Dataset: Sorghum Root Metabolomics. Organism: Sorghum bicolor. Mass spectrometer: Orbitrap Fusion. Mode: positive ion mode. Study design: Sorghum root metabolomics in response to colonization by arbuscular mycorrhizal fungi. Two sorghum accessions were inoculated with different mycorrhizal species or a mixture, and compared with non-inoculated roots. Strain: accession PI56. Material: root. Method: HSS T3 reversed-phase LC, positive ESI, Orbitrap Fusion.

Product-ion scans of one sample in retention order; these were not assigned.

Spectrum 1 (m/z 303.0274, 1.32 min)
strong (>30%): 218.9833 233.0104 190.9883
medium (5-30%): 200.9733
weak (<5%): 190.0050 172.9779 214.9989

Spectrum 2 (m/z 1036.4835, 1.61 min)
strong (>30%): 296.8034 364.7911 212.8421 380.7648 122.9240
medium (5-30%): 280.8295 206.8857 251.0306 290.8470 448.7523 274.8737 292.8438 208.8834 110.0778 894.1393 1022.3548 263.7203 89.0387

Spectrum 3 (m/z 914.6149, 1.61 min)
strong (>30%): 206.8856 122.9240 274.8729 290.8470
medium (5-30%): 190.9117 258.8979 212.8414 292.8460 251.0309 208.8835
weak (<5%): 575.7585 408.9386 84.0269

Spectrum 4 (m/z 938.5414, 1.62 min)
strong (>30%): 290.8472 206.8856 122.9241 274.8732
medium (5-30%): 292.8448 208.8842 251.0308 190.9117 231.9878 426.8225 360.8353 276.8721 149.9902 442.7976 124.9226 358.8355 797.4744 287.1091

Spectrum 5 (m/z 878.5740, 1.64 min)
strong (>30%): 206.8857 122.9241 290.8478
medium (5-30%): 208.9726 251.0309 222.9877
weak (<5%): 206.9082 235.0562 244.9018

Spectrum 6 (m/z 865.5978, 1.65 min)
strong (>30%): 208.9725
medium (5-30%): 206.8858 122.9241 208.8842 210.9707 292.9342 192.9983 290.8471 344.9990 292.8465 314.9162 124.9221
weak (<5%): 274.8729 378.9835 294.9351 246.9283 276.9591 330.8897 363.0105

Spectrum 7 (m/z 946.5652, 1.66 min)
strong (>30%): 206.8856 208.9723 290.8474 122.9240
medium (5-30%): 274.8734 344.9988 210.9706 190.9115 222.9874 192.9988
weak (<5%): 653.0865 711.7278 197.9697 786.6512

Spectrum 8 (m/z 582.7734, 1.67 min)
strong (>30%): 344.9986 208.9721 192.9981 329.0249 346.9973
medium (5-30%): 326.9884 210.9705 246.9280 426.6946 232.9287
weak (<5%): 338.3879

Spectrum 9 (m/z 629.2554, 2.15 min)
strong (>30%): 188.0705
medium (5-30%): 205.0974 146.0602
weak (<5%): 335.3303 431.8743 373.2853

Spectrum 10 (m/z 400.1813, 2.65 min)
strong (>30%): 136.0614
medium (5-30%): 268.1037 118.0864 80.9017 379.0239
weak (<5%): 126.8435 80.0887 321.9599

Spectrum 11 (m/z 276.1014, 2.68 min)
strong (>30%): 200.0851 141.0114
medium (5-30%): 185.0617
weak (<5%): 201.0930 159.1123 143.0272

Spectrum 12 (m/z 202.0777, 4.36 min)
strong (>30%): 86.0959
medium (5-30%): 173.5058 132.1012
weak (<5%): 103.2380 84.2358
